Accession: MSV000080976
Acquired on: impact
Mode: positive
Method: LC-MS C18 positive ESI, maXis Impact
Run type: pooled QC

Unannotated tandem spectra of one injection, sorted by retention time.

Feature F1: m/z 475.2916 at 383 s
(475.293, 100)
(449.261, 61)
(306.282, 34)
(431.251, 29)
(467.269, 26)
(413.235, 23)
(450.260, 22)
(149.100, 19)
(439.277, 18)
(473.328, 16)
(165.096, 12)
(439.779, 11)
(135.123, 11)
(447.246, 9)
(121.107, 8)
(161.137, 8)
(95.091, 8)
(432.253, 8)
(131.076, 7)
(173.137, 7)
(147.121, 7)
(184.078, 7)

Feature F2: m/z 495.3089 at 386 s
(495.309, 100)
(327.195, 10)
(493.297, 10)
(411.249, 8)
(355.194, 6)
(449.259, 5)
(367.211, 4)
(412.258, 3)
(335.192, 3)
(333.238, 3)
(328.199, 3)
(478.296, 3)
(461.295, 3)
(133.106, 2)
(149.100, 2)
(179.076, 2)
(356.192, 2)
(481.335, 2)
(467.268, 2)
(477.293, 2)
(479.313, 2)
(273.183, 2)

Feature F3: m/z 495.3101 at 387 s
(495.309, 100)
(493.299, 8)
(411.252, 7)
(222.130, 3)
(327.195, 3)
(353.202, 3)
(449.263, 3)
(367.214, 3)
(431.250, 2)
(165.094, 2)
(412.251, 2)
(123.048, 2)
(467.264, 2)
(335.192, 2)
(481.325, 2)
(453.236, 2)
(328.197, 2)
(333.244, 2)
(355.272, 2)
(461.291, 2)
(492.277, 2)
(117.077, 2)

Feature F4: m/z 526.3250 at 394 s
(526.325, 100)
(490.314, 33)
(490.816, 21)
(491.312, 10)
(131.077, 6)
(201.101, 4)
(165.093, 4)
(230.119, 4)
(142.030, 3)
(524.330, 3)
(133.092, 2)
(524.271, 2)
(117.094, 2)
(181.083, 2)
(511.311, 2)
(483.304, 2)
(223.132, 2)
(231.131, 2)
(126.025, 2)
(369.191, 2)
(205.161, 2)
(429.202, 2)

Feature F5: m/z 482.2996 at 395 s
(482.300, 100)
(308.298, 55)
(446.288, 18)
(446.789, 11)
(309.300, 10)
(149.102, 8)
(479.281, 6)
(480.283, 5)
(131.077, 4)
(187.152, 4)
(397.274, 4)
(447.286, 4)
(189.132, 4)
(135.087, 4)
(463.284, 3)
(417.269, 3)
(307.281, 3)
(194.107, 3)
(121.105, 3)
(149.135, 3)
(133.107, 3)
(171.119, 3)

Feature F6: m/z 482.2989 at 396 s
(482.300, 100)
(308.299, 64)
(446.289, 27)
(446.788, 18)
(309.303, 13)
(333.243, 11)
(397.277, 10)
(479.281, 9)
(201.100, 8)
(149.102, 7)
(181.084, 6)
(187.151, 5)
(119.089, 5)
(447.295, 5)
(313.212, 5)
(131.077, 5)
(133.107, 5)
(126.026, 5)
(335.195, 4)
(480.323, 4)
(480.279, 4)
(464.287, 4)

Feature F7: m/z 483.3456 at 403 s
(483.345, 100)
(481.330, 11)
(135.122, 1)
(480.276, 1)
(309.298, 1)
(308.296, 1)
(333.246, 1)
(232.150, 1)
(465.335, 1)
(109.106, 1)
(446.289, 1)
(201.168, 1)
(119.091, 1)
(126.026, 1)
(353.210, 1)
(463.283, 1)
(149.103, 1)

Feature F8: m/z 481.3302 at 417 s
(481.331, 100)
(165.095, 8)
(317.246, 5)
(224.095, 4)
(104.112, 3)
(184.079, 3)
(137.139, 2)
(149.101, 2)
(125.006, 2)
(205.127, 2)
(187.040, 2)
(189.134, 1)
(177.094, 1)
(425.341, 1)
(479.284, 1)
(293.272, 1)
(355.220, 1)
(147.122, 1)
(231.143, 1)
(123.122, 1)
(189.168, 1)
(318.255, 1)

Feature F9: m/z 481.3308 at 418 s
(481.331, 100)
(165.094, 14)
(184.077, 6)
(317.247, 4)
(224.095, 3)
(149.102, 3)
(479.291, 2)
(205.128, 2)
(231.141, 2)
(104.113, 2)
(425.344, 2)
(109.106, 2)
(125.005, 2)
(187.040, 2)
(166.098, 2)
(137.137, 1)
(318.252, 1)
(189.132, 1)
(240.101, 1)
(191.114, 1)
(315.235, 1)
(86.103, 1)

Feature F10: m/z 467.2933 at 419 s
(467.294, 100)
(465.299, 65)
(149.100, 34)
(427.287, 26)
(429.296, 22)
(189.131, 14)
(292.301, 12)
(438.285, 12)
(290.140, 11)
(155.017, 11)
(175.115, 8)
(315.241, 7)
(223.127, 7)
(135.121, 7)
(85.036, 7)
(109.105, 7)
(337.205, 7)
(161.136, 6)
(421.275, 6)
(147.121, 6)
(119.089, 5)
(150.103, 5)

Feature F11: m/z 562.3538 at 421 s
(562.353, 100)
(526.342, 21)
(526.844, 12)
(131.075, 9)
(527.344, 5)
(560.361, 3)
(559.339, 3)
(533.857, 2)
(533.350, 2)
(103.078, 2)
(241.196, 1)
(385.354, 1)
(527.850, 1)
(117.094, 1)
(367.343, 1)
(201.164, 1)
(371.258, 1)
(174.059, 1)
(175.149, 1)
(429.300, 1)
(230.117, 1)
(236.076, 1)

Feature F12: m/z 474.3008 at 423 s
(474.301, 100)
(438.291, 36)
(438.792, 23)
(165.096, 12)
(439.291, 5)
(151.081, 5)
(109.106, 5)
(131.074, 4)
(121.105, 4)
(95.091, 4)
(201.097, 4)
(205.124, 3)
(145.107, 3)
(139.031, 3)
(135.121, 3)
(149.101, 3)
(201.009, 3)
(189.130, 3)
(161.136, 3)
(163.114, 3)
(180.078, 3)
(471.346, 2)

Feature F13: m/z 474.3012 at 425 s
(474.300, 100)
(438.289, 34)
(438.791, 19)
(165.094, 14)
(109.106, 7)
(149.099, 6)
(439.290, 5)
(121.104, 4)
(119.091, 4)
(131.073, 4)
(135.121, 4)
(107.088, 4)
(205.125, 4)
(149.138, 4)
(203.110, 4)
(471.342, 4)
(139.029, 3)
(152.037, 3)
(159.120, 3)
(185.137, 3)
(447.294, 2)
(175.149, 2)

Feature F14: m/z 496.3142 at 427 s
(496.314, 100)
(493.295, 4)
(155.015, 3)
(494.294, 2)
(467.814, 2)
(477.297, 2)
(467.306, 2)
(355.190, 2)
(135.119, 1)
(447.254, 1)
(479.350, 1)
(460.300, 1)
(123.123, 1)
(191.109, 1)
(460.800, 1)
(480.351, 1)
(98.989, 1)
(494.352, 1)
(147.123, 1)
(121.108, 1)
(95.092, 1)
(165.095, 1)

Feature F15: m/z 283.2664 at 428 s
(135.121, 100)
(121.106, 88)
(107.090, 88)
(95.090, 78)
(83.091, 77)
(93.075, 76)
(281.250, 68)
(149.137, 68)
(97.070, 62)
(97.106, 55)
(109.106, 52)
(81.075, 50)
(69.076, 39)
(139.116, 38)
(125.100, 38)
(163.153, 35)
(111.085, 34)
(79.060, 33)
(153.132, 30)
(177.169, 28)
(111.121, 23)
(247.246, 17)

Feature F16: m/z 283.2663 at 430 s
(121.106, 100)
(135.121, 95)
(83.092, 93)
(107.091, 85)
(95.091, 82)
(281.251, 80)
(149.136, 77)
(97.106, 71)
(93.075, 62)
(81.076, 55)
(109.107, 52)
(97.070, 52)
(163.152, 45)
(139.117, 42)
(153.132, 41)
(69.076, 40)
(111.086, 39)
(125.101, 31)
(79.060, 27)
(177.166, 22)
(83.055, 20)
(123.121, 20)

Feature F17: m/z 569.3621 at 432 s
(569.361, 100)
(533.347, 4)
(533.852, 3)
(117.096, 3)
(131.073, 2)
(175.138, 2)
(540.361, 2)
(540.859, 1)
(361.187, 1)
(142.943, 1)
(419.223, 1)
(233.177, 1)
(313.200, 1)
(477.261, 1)
(165.095, 1)
(567.372, 1)
(534.350, 1)
(535.316, 1)
(505.329, 1)
(536.314, 1)
(362.188, 1)
(303.147, 1)

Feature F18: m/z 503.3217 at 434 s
(501.357, 100)
(503.322, 35)
(467.312, 16)
(467.815, 9)
(500.379, 8)

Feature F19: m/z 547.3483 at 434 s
(547.348, 100)
(511.336, 4)
(175.137, 3)
(511.842, 3)
(545.358, 3)
(184.076, 2)
(375.199, 2)
(131.076, 2)
(236.076, 2)
(491.287, 2)
(117.094, 2)
(518.338, 2)
(103.043, 2)
(433.251, 2)
(512.341, 1)
(518.840, 1)
(523.335, 1)
(487.282, 1)
(233.182, 1)
(99.084, 1)
(313.195, 1)
(505.323, 1)

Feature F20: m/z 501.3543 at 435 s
(501.357, 100)
(499.376, 17)
(467.309, 5)
(467.814, 3)
(498.360, 2)
(498.326, 2)
(131.075, 1)
(468.321, 1)
(413.309, 1)
(483.346, 1)
(121.103, 1)
(201.097, 1)

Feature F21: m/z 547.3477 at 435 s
(547.348, 100)
(511.338, 5)
(236.078, 5)
(184.078, 4)
(545.344, 4)
(518.342, 3)
(491.282, 3)
(375.202, 2)
(511.837, 2)
(131.076, 2)
(544.369, 2)
(523.328, 2)
(433.244, 2)
(512.335, 2)
(317.162, 2)
(117.095, 2)
(313.197, 2)
(133.106, 2)
(103.045, 2)
(87.048, 2)
(505.315, 2)
(175.135, 2)

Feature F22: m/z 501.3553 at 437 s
(501.356, 100)
(499.378, 19)
(467.312, 7)
(467.812, 4)
(498.359, 2)
(499.284, 2)
(131.075, 2)
(468.312, 1)
(122.029, 1)
(135.120, 1)
(355.225, 1)
(145.107, 1)
(481.364, 1)
(208.106, 1)
(87.046, 1)
(196.096, 1)
(289.132, 1)
(467.251, 1)
(230.117, 1)
(413.312, 1)
(137.065, 1)

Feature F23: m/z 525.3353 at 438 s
(525.335, 100)
(184.078, 8)
(496.834, 6)
(496.337, 5)
(389.218, 4)
(489.830, 3)
(447.260, 3)
(131.075, 3)
(455.337, 3)
(341.309, 3)
(313.199, 3)
(505.302, 2)
(104.110, 2)
(489.322, 2)
(523.361, 2)
(175.136, 2)
(331.176, 2)
(483.381, 2)
(522.329, 2)
(523.313, 2)
(157.106, 2)
(133.108, 2)

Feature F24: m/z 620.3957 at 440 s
(620.395, 100)
(584.383, 5)
(165.095, 5)
(584.887, 4)
(117.096, 3)
(131.076, 2)
(321.245, 2)
(591.391, 2)
(175.137, 2)
(617.409, 1)
(591.900, 1)
(585.389, 1)
(579.335, 1)
(521.291, 1)
(463.252, 1)
(233.178, 1)
(347.168, 1)
(592.397, 1)
(121.107, 1)
(618.388, 1)
(103.044, 1)
(103.081, 1)

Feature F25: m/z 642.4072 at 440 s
(642.409, 100)
(469.368, 12)
(165.094, 8)
(117.097, 4)
(606.399, 3)
(346.276, 3)
(175.139, 3)
(131.076, 3)
(321.243, 3)
(470.368, 2)
(606.898, 2)
(313.202, 2)
(103.045, 2)
(613.404, 2)
(639.374, 1)
(391.199, 1)
(623.364, 1)
(607.398, 1)
(449.240, 1)
(99.085, 1)
(465.377, 1)
(613.907, 1)

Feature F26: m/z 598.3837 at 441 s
(598.382, 100)
(117.095, 3)
(131.074, 3)
(562.370, 2)
(175.135, 2)
(419.226, 2)
(569.373, 1)
(389.257, 1)
(562.878, 1)
(361.185, 1)
(595.289, 1)
(115.080, 1)
(103.043, 1)
(569.885, 1)
(477.281, 1)
(593.359, 1)
(123.048, 1)
(563.380, 1)
(147.069, 1)
(403.360, 1)
(535.309, 1)
(570.378, 1)

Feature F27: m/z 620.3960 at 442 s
(620.396, 100)
(165.095, 9)
(117.098, 4)
(175.137, 4)
(131.075, 3)
(584.388, 3)
(591.901, 3)
(617.420, 3)
(321.243, 2)
(591.395, 2)
(579.335, 2)
(584.885, 2)
(521.305, 2)
(405.208, 2)
(103.045, 1)
(618.349, 1)
(347.167, 1)
(585.385, 1)
(371.243, 1)
(233.178, 1)
(115.082, 1)
(157.111, 1)

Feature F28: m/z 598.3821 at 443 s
(598.382, 100)
(117.096, 3)
(175.138, 2)
(562.370, 2)
(562.872, 2)
(593.356, 2)
(103.043, 2)
(569.374, 2)
(535.312, 2)
(419.226, 2)
(477.268, 1)
(569.882, 1)
(361.186, 1)
(389.254, 1)
(313.205, 1)
(595.294, 1)
(157.108, 1)
(303.144, 1)
(233.182, 1)
(570.380, 1)
(595.390, 1)
(115.081, 1)

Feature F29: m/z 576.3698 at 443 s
(576.369, 100)
(117.095, 4)
(547.364, 3)
(103.043, 2)
(540.859, 2)
(175.135, 2)
(540.358, 2)
(131.074, 2)
(548.375, 2)
(276.067, 1)
(317.158, 1)
(375.199, 1)
(491.289, 1)
(549.325, 1)
(547.865, 1)
(389.248, 1)
(197.119, 1)
(157.123, 1)
(233.178, 1)
(161.086, 1)
(492.285, 1)
(135.121, 1)

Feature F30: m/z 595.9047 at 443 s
(175.139, 100)
(569.380, 96)
(117.096, 94)
(569.880, 76)
(562.373, 66)
(562.874, 66)
(419.224, 60)
(593.353, 53)
(594.355, 52)
(389.251, 51)
(592.399, 49)
(131.073, 48)
(115.079, 47)
(361.184, 47)
(593.404, 43)
(535.310, 41)
(592.897, 39)
(81.036, 35)
(123.121, 33)
(186.127, 33)
(477.266, 33)
(525.341, 33)

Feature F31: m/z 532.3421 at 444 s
(532.342, 100)
(496.330, 35)
(496.834, 21)
(131.074, 9)
(497.334, 5)
(117.095, 2)
(497.845, 2)
(403.235, 2)
(467.311, 1)
(468.309, 1)
(389.260, 1)
(529.341, 1)
(512.339, 1)
(443.264, 1)
(327.181, 1)

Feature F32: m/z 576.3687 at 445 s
(576.369, 100)
(175.138, 3)
(375.199, 2)
(547.866, 2)
(540.363, 2)
(547.363, 2)
(103.043, 2)
(117.097, 2)
(549.335, 2)
(433.242, 1)
(131.075, 1)
(216.105, 1)
(491.288, 1)
(157.126, 1)
(87.050, 1)
(573.375, 1)
(313.206, 1)
(233.175, 1)
(540.852, 1)
(331.212, 1)
(541.364, 1)
(376.202, 1)

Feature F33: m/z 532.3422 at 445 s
(532.341, 100)
(496.330, 35)
(496.833, 23)
(497.336, 13)
(131.074, 8)
(175.137, 3)
(104.113, 2)
(230.118, 2)
(530.353, 2)
(496.783, 2)
(174.099, 2)
(529.352, 2)
(331.205, 2)
(447.296, 2)
(157.110, 1)
(497.821, 1)

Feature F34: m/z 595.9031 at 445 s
(117.095, 100)
(562.373, 97)
(175.135, 71)
(569.382, 70)
(389.251, 66)
(103.044, 65)
(419.231, 59)
(592.382, 57)
(535.305, 56)
(569.881, 49)
(131.075, 45)
(593.342, 38)
(303.147, 36)
(87.046, 34)
(233.180, 33)
(99.085, 31)
(313.202, 29)
(420.230, 28)
(108.090, 27)
(135.120, 27)
(592.893, 26)
(594.338, 26)

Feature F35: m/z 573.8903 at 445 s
(117.096, 100)
(540.362, 81)
(175.139, 60)
(103.043, 52)
(547.373, 51)
(570.391, 43)
(549.328, 43)
(433.241, 37)
(131.076, 36)
(491.286, 33)
(133.091, 32)
(103.082, 30)
(492.286, 30)
(108.091, 29)
(572.358, 29)
(571.397, 27)
(547.866, 26)
(375.199, 24)
(313.203, 24)
(331.208, 23)
(157.127, 22)
(161.136, 21)

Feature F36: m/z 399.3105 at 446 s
(399.310, 100)
(123.047, 19)
(105.076, 10)
(149.136, 9)
(95.091, 8)
(133.105, 7)
(147.120, 7)
(177.092, 7)
(93.074, 6)
(137.065, 5)
(107.089, 5)
(397.307, 5)
(203.186, 5)
(137.139, 5)
(215.182, 5)
(175.151, 5)
(217.193, 5)
(257.228, 4)
(151.085, 4)

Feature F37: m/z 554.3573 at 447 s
(554.355, 100)
(525.354, 5)
(117.094, 3)
(389.215, 3)
(313.200, 2)
(518.357, 2)
(131.075, 2)
(518.852, 2)
(87.049, 2)
(99.085, 1)
(525.848, 1)
(175.138, 1)
(331.214, 1)
(331.169, 1)
(526.360, 1)
(545.370, 1)
(505.329, 1)

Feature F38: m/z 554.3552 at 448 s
(554.355, 100)
(525.355, 4)
(447.259, 3)
(117.095, 3)
(389.219, 3)
(525.852, 2)
(331.209, 1)
(518.343, 1)
(518.845, 1)
(371.245, 1)
(505.289, 1)
(526.364, 1)
(505.340, 1)
(518.313, 1)
(175.138, 1)
(331.177, 1)
(447.294, 1)
(89.066, 1)
(552.327, 1)
(313.199, 1)

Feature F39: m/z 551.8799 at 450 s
(525.353, 100)
(525.848, 62)
(117.096, 59)
(117.060, 47)
(447.265, 37)
(389.224, 33)
(549.391, 32)
(313.205, 27)
(549.315, 27)
(518.344, 27)
(331.181, 26)
(118.100, 26)
(518.840, 26)
(255.163, 25)
(550.328, 25)

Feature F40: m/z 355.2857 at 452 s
(355.285, 100)
(335.192, 23)
(317.185, 11)
(107.092, 6)
(340.267, 5)

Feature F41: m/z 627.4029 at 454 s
(627.403, 100)
(117.095, 4)
(175.136, 3)
(598.396, 2)
(535.305, 2)
(591.397, 2)
(157.127, 2)
(131.075, 1)
(477.266, 1)
(591.893, 1)
(103.045, 1)
(99.084, 1)
(598.918, 1)
(361.187, 1)
(625.412, 1)
(419.228, 1)
(371.242, 1)
(233.176, 1)
(108.090, 1)
(313.204, 1)
(593.360, 1)
(87.050, 1)

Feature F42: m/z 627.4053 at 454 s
(627.402, 100)
(117.096, 4)
(175.135, 3)
(591.393, 2)
(593.349, 2)
(598.400, 2)
(535.312, 1)
(419.225, 1)
(477.268, 1)
(625.386, 1)
(361.188, 1)
(131.073, 1)
(591.898, 1)
(598.905, 1)
(157.107, 1)
(331.216, 1)
(103.043, 1)
(348.292, 1)
(233.182, 1)
(389.251, 1)
(186.127, 1)
(147.072, 1)

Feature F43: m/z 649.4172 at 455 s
(649.416, 100)
(471.384, 12)
(647.414, 5)
(472.386, 4)
(117.097, 4)
(175.136, 4)
(131.075, 3)
(620.418, 2)
(613.404, 2)
(405.210, 2)
(463.255, 2)
(313.199, 2)
(646.448, 2)
(620.915, 2)
(108.090, 2)
(233.175, 2)
(521.294, 1)
(157.106, 1)
(99.086, 1)
(579.341, 1)
(103.044, 1)
(87.049, 1)

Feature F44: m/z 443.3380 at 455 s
(443.337, 100)
(151.079, 83)
(163.152, 19)
(191.109, 18)
(161.136, 14)
(95.091, 12)
(159.121, 12)
(119.091, 10)
(121.104, 9)
(152.084, 9)
(175.153, 9)
(147.122, 8)
(149.137, 8)
(107.091, 8)
(135.122, 8)
(205.127, 7)
(145.107, 7)
(201.165, 7)
(423.366, 7)
(136.082, 6)
(189.167, 6)
(165.096, 6)

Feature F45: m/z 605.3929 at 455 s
(605.390, 100)
(165.095, 23)
(175.136, 4)
(431.393, 3)
(569.382, 3)
(576.392, 3)
(117.094, 2)
(166.099, 2)
(375.199, 2)
(603.425, 2)
(233.177, 2)
(317.169, 2)
(103.044, 2)
(87.050, 1)
(569.878, 1)
(576.888, 1)
(433.244, 1)
(99.086, 1)
(549.327, 1)
(570.393, 1)
(157.105, 1)
(602.381, 1)

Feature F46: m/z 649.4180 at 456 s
(649.417, 100)
(471.383, 10)
(117.096, 5)
(647.420, 5)
(347.170, 3)
(131.076, 3)
(233.175, 3)
(175.137, 3)
(103.044, 2)
(620.414, 2)
(646.464, 2)
(389.254, 2)
(199.029, 2)
(613.410, 2)
(613.897, 2)
(472.387, 2)
(405.205, 2)
(313.202, 2)
(463.252, 1)
(552.541, 1)
(157.106, 1)
(87.046, 1)

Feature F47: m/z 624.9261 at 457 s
(622.031, 100)
(621.411, 39)
(175.137, 33)
(103.045, 27)
(598.396, 26)
(361.180, 26)
(477.267, 24)
(313.202, 23)
(117.095, 22)
(598.901, 20)
(419.228, 17)
(623.363, 16)
(535.306, 16)
(593.353, 15)
(623.036, 15)
(540.001, 15)
(157.108, 14)
(622.420, 13)
(331.211, 13)
(371.240, 12)
(115.079, 11)
(303.142, 11)

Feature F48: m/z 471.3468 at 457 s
(471.346, 100)
(321.281, 16)
(151.081, 4)
(165.095, 4)
(469.351, 4)
(469.295, 3)
(121.106, 2)

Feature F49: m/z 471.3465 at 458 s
(471.345, 100)
(321.283, 19)
(151.079, 5)
(469.354, 5)

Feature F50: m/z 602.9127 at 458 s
(175.136, 100)
(165.096, 73)
(549.327, 62)
(576.393, 62)
(433.242, 51)
(117.094, 46)
(576.900, 42)
(491.290, 39)
(99.085, 36)
(375.206, 35)
(599.897, 32)
(131.077, 26)
(103.043, 25)
(233.180, 23)
(157.122, 21)
(317.189, 21)
(313.203, 21)
(569.374, 21)
(81.038, 20)
(601.356, 19)
(371.251, 19)
(389.250, 19)

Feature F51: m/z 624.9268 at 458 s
(622.033, 100)
(117.097, 46)
(621.411, 37)
(175.138, 26)
(103.045, 21)
(623.369, 17)
(535.318, 15)
(361.184, 15)
(419.231, 13)
(622.413, 12)
(598.397, 12)
(621.915, 12)
(157.125, 12)
(331.212, 12)
(598.901, 11)
(591.405, 11)
(389.260, 11)
(487.279, 10)
(99.088, 10)
(540.008, 9)
(233.178, 9)
(131.077, 9)

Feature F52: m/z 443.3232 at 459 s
(151.079, 100)
(149.101, 29)
(191.109, 24)
(205.126, 15)
(109.106, 9)
(152.083, 9)
(135.122, 8)
(95.090, 8)
(163.152, 7)
(121.106, 7)
(161.134, 7)
(192.114, 6)
(133.106, 6)
(149.137, 6)
(177.094, 5)
(147.120, 5)
(165.094, 5)
(145.107, 5)
(107.089, 4)
(119.090, 4)
(159.122, 4)
(175.150, 4)

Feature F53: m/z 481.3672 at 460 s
(481.366, 100)
(479.315, 31)
(299.065, 11)
(223.069, 6)
(327.200, 5)
(225.053, 4)
(331.193, 4)
(107.088, 4)
(135.123, 4)

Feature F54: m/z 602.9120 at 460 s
(165.095, 100)
(175.137, 45)
(117.094, 44)
(157.107, 35)
(103.044, 33)
(233.177, 30)
(599.399, 30)
(375.201, 29)
(131.078, 28)
(569.390, 28)
(433.247, 23)
(576.885, 23)
(547.697, 23)
(576.386, 22)
(599.905, 22)
(601.369, 22)
(135.120, 21)
(542.682, 20)
(331.210, 19)

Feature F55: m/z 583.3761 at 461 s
(583.376, 100)
(554.372, 5)
(554.877, 3)
(175.139, 3)
(389.218, 2)
(447.261, 2)
(563.344, 2)
(505.297, 2)
(117.098, 2)
(555.380, 1)
(157.107, 1)
(233.176, 1)
(331.182, 1)
(117.059, 1)
(547.869, 1)
(99.088, 1)
(159.116, 1)
(547.366, 1)
(175.104, 1)
(548.366, 1)

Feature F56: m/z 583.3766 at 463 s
(583.377, 100)
(554.376, 5)
(554.874, 4)
(117.096, 3)
(389.217, 3)
(505.300, 2)
(447.267, 2)
(555.380, 2)
(313.195, 1)
(563.351, 1)
(331.215, 1)
(302.170, 1)
(117.059, 1)
(506.302, 1)
(581.411, 1)

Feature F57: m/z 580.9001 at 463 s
(554.376, 100)
(117.096, 67)
(175.136, 56)
(554.872, 52)
(447.256, 44)
(389.214, 41)
(563.338, 41)
(505.299, 39)
(547.361, 34)
(578.390, 33)
(117.059, 32)
(579.354, 29)
(313.207, 27)
(577.897, 26)
(331.184, 25)
(577.401, 25)
(371.259, 24)
(185.136, 23)
(371.213, 21)

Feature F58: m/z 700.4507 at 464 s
(700.451, 100)
(117.096, 6)
(175.136, 5)
(623.366, 2)
(115.079, 2)
(389.255, 2)
(671.951, 2)
(131.074, 2)
(333.157, 2)
(157.127, 2)
(391.194, 2)
(103.044, 2)
(664.445, 2)
(507.281, 1)
(664.951, 1)
(671.445, 1)
(308.300, 1)
(186.126, 1)
(672.451, 1)
(233.179, 1)
(449.242, 1)
(255.159, 1)

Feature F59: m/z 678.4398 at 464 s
(678.438, 100)
(117.097, 5)
(676.410, 4)
(175.137, 3)
(131.075, 3)
(642.424, 3)
(157.108, 2)
(642.926, 2)
(649.438, 2)
(87.049, 2)
(108.091, 2)
(405.212, 2)
(389.247, 2)
(371.244, 1)

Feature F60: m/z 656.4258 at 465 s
(656.425, 100)
(620.407, 5)
(117.094, 5)
(131.076, 4)
(175.136, 3)
(620.914, 3)
(103.044, 3)
(157.113, 2)
(627.914, 2)
(81.037, 2)
(382.253, 2)
(255.163, 2)
(331.214, 2)
(651.377, 2)
(429.268, 2)
(389.255, 2)

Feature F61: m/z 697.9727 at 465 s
(117.096, 100)
(175.136, 88)
(694.467, 70)
(233.178, 63)
(694.954, 42)
(99.085, 38)
(391.193, 35)
(333.153, 33)
(671.460, 33)
(623.370, 32)
(449.232, 32)
(389.256, 29)
(695.465, 27)
(81.037, 27)
(671.957, 26)
(157.102, 24)
(235.122, 23)
(242.282, 19)
(133.089, 19)
(565.324, 18)
(664.435, 18)

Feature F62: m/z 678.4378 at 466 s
(678.438, 100)
(175.137, 5)
(649.439, 3)
(117.096, 3)
(521.291, 2)
(389.253, 2)
(405.215, 2)
(637.378, 2)
(676.422, 2)
(157.108, 2)
(649.936, 2)
(463.255, 2)
(347.174, 1)
(233.183, 1)
(313.201, 1)
(99.086, 1)
(131.073, 1)
(579.336, 1)
(642.422, 1)
(675.415, 1)
(675.454, 1)
(642.925, 1)

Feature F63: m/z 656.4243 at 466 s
(656.424, 100)
(117.097, 4)
(175.137, 4)
(331.208, 2)
(651.394, 2)
(131.077, 2)
(103.043, 2)
(627.928, 2)
(620.408, 2)
(419.231, 1)
(505.335, 1)
(389.258, 1)
(652.396, 1)
(535.306, 1)
(627.420, 1)
(593.349, 1)
(233.178, 1)
(447.299, 1)
(620.910, 1)
(361.184, 1)
(87.049, 1)
(477.268, 1)
